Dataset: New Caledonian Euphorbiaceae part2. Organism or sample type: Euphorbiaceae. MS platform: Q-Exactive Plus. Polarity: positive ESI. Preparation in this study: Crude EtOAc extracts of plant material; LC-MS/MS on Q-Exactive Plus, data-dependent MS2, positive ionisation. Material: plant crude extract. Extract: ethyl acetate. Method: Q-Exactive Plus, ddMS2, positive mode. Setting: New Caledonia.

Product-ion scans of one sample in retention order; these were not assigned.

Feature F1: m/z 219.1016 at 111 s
M/Z: 129.0700 131.0856 141.0699 157.0647 159.0804 169.0646 174.0675 189.0909 201.0909 219.1014
RelativeIntensity: 14.8 26.7 16.3 17.9 27.5 14.4 47.7 100.0 37.8 40.6

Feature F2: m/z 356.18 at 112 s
M/Z: 114.0917 137.0598 203.0527 204.0565 356.1758
RelativeIntensity: 16.5 4.7 100.0 15.5 79.3

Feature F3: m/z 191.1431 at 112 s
M/Z: 69.0341 83.0497 107.0859 121.1013 131.0854 133.1012 135.0804 147.1169 173.1325 191.1430
RelativeIntensity: 7.8 5.2 15.9 10.2 6.1 10.1 7.9 5.6 12.0 100.0

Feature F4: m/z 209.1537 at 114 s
M/Z: 83.0496 107.0858 121.1014 133.1013 135.1168 151.1117 185.9277 191.1428 203.9384 209.1533
RelativeIntensity: 52.7 73.8 60.1 33.4 100.0 73.7 36.7 45.6 64.6 41.1

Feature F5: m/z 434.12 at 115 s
M/Z: 283.0599 284.0633 309.0750 313.0703 314.0738 323.0910 337.0703 338.0739 349.0703 379.0808
RelativeIntensity: 100.0 36.6 17.8 82.7 32.5 24.7 30.8 13.1 16.1 12.1

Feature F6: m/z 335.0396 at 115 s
M/Z: 205.0495 217.0495 221.0444 233.0443 245.0443 261.0391 262.0432 273.0392 289.0341 291.0497
RelativeIntensity: 11.5 23.6 15.0 40.4 51.2 66.7 16.3 71.2 100.0 32.8

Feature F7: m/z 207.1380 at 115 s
M/Z: 81.0703 85.0289 109.1014 121.1014 123.1170 125.0598 147.1168 149.0960 189.1272 207.1378
RelativeIntensity: 9.6 100.0 20.7 12.8 78.0 11.3 10.6 22.6 11.2 30.2

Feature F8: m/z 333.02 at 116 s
M/Z: 203.0339 205.0496 231.0290 233.0443 259.0233 261.0391 287.0184 288.0215 316.0802 333.0238
RelativeIntensity: 6.5 9.5 7.1 20.9 13.8 92.8 100.0 8.3 6.9 29.1

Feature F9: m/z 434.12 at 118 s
M/Z: 283.0598 284.0638 313.0704 314.0739 323.0908 337.0702 338.0737 379.0815 397.0913 398.0938
RelativeIntensity: 73.9 30.4 100.0 37.7 22.5 29.8 11.8 13.4 18.7 11.3

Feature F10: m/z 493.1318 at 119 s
M/Z: 231.0263 232.0296 285.0942 493.1303
RelativeIntensity: 100.0 7.5 32.0 8.9

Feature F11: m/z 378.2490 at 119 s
M/Z: 73.9714 87.0028 93.0704 95.0858 97.0652 107.0856 123.9945 135.1169 153.1274 171.1380
RelativeIntensity: 5.7 5.7 8.3 7.1 26.2 10.1 5.7 54.8 100.0 8.8

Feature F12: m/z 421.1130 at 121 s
M/Z: 61.0291 73.0290 107.0494 149.0233 153.0182 165.0183 195.0288 215.0702 243.0651 271.0602
RelativeIntensity: 12.2 100.0 56.8 35.1 58.5 11.3 18.0 33.9 60.7 16.9

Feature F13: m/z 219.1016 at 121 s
M/Z: 129.0701 131.0857 141.0700 157.0650 159.0806 169.0647 174.0676 189.0911 201.0911 219.1017
RelativeIntensity: 15.1 27.9 17.0 18.8 28.5 13.9 47.4 100.0 38.3 39.9

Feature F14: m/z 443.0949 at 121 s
M/Z: 62.0421 155.0318 175.0000 178.8633 245.1665 311.0523 329.0496 443.0952
RelativeIntensity: 1.0 12.8 7.9 1.1 1.2 14.8 1.9 100.0

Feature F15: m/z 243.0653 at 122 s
M/Z: 149.0233 150.0266 215.0702 216.0736 243.0649
RelativeIntensity: 93.8 5.3 100.0 9.4 10.3

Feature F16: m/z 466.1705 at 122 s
M/Z: 63.9880 73.0291 107.0498 149.0236 153.0182 195.0294 215.0707 243.0651 271.0598 289.0710
RelativeIntensity: 36.1 69.1 27.9 21.5 85.5 26.0 22.0 100.0 33.3 29.9

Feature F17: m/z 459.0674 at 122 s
M/Z: 63.8888 64.0299 73.0291 89.0602 193.0498 309.0088 327.0178 345.0272 363.0405 405.8596
RelativeIntensity: 5.5 100.0 11.6 14.3 32.2 6.5 27.1 9.4 27.9 6.8

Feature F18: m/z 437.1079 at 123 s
M/Z: 73.0290 123.0443 149.0233 153.0184 165.0181 195.0288 219.0288 231.0648 249.0391 259.0599
RelativeIntensity: 100.0 80.4 37.7 98.6 33.4 43.3 30.8 40.5 29.2 82.2

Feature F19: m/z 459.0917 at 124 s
M/Z: 73.0290 155.0316 309.7206 327.0475 345.0469 357.9797 459.0895
RelativeIntensity: 5.1 21.5 3.5 6.8 5.9 3.9 100.0

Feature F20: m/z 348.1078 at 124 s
M/Z: 123.0440 195.0289 228.0652 242.0446 256.0602 257.0679 258.0722 274.0705 288.0863 316.0812
RelativeIntensity: 7.7 10.3 67.0 54.4 46.1 100.0 8.2 8.7 8.2 83.4

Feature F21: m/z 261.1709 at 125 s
M/Z: 72.0814 114.1028 115.0868 131.0492 132.0525 201.1385 202.1226 203.1258 244.1443 261.1707
RelativeIntensity: 7.8 59.1 21.9 100.0 6.0 38.0 65.9 4.7 29.4 30.2

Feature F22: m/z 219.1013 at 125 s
M/Z: 129.0700 131.0855 157.0649 159.0806 169.0647 174.0675 175.0753 189.0909 201.0908 219.1014
RelativeIntensity: 17.5 28.5 17.4 29.6 15.5 45.5 19.5 100.0 35.9 58.2

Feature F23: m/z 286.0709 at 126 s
M/Z: 214.0497 215.0546 225.0420 226.0497 242.0446 243.0524 257.0314 258.0753 271.0473 286.0707
RelativeIntensity: 36.2 4.0 7.2 8.7 15.1 39.2 4.7 4.7 25.0 100.0

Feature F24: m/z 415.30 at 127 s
M/Z: 114.0915 115.0949 227.1751 228.1593 229.1626 245.1858 341.2414
RelativeIntensity: 100.0 11.3 5.9 23.7 6.2 7.1 5.4

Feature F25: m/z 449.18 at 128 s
M/Z: 287.0562 287.1250 288.1284 449.1768
RelativeIntensity: 12.2 100.0 10.9 4.6

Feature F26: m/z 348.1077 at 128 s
M/Z: 184.0756 185.0470 200.0704 228.0657 241.0366 256.0601 257.0637 284.0548
RelativeIntensity: 20.7 7.9 10.9 5.7 8.2 100.0 7.7 11.9

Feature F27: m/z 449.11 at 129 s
M/Z: 85.0288 97.0290 287.0549 287.1250 288.0583 288.1282
RelativeIntensity: 10.4 4.6 100.0 93.0 9.5 7.7

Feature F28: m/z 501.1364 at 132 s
M/Z: 192.0393 207.0644 373.9714 374.9789 387.9498 391.9808 392.9894 415.9799 441.9997 501.1388
RelativeIntensity: 100.0 8.0 9.8 94.3 51.6 51.6 25.6 18.2 18.7 44.9

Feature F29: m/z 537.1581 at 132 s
M/Z: 185.0787 231.0262 232.0299 329.1203 393.0804 537.1545
RelativeIntensity: 8.2 100.0 8.4 70.8 9.4 13.3

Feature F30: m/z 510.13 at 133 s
M/Z: 85.0289 97.0287 153.0548 287.0534 315.0495 332.0526 333.0551 347.0759 348.0794 349.0806
RelativeIntensity: 16.0 4.8 4.2 6.0 4.6 18.3 7.2 100.0 44.5 6.7
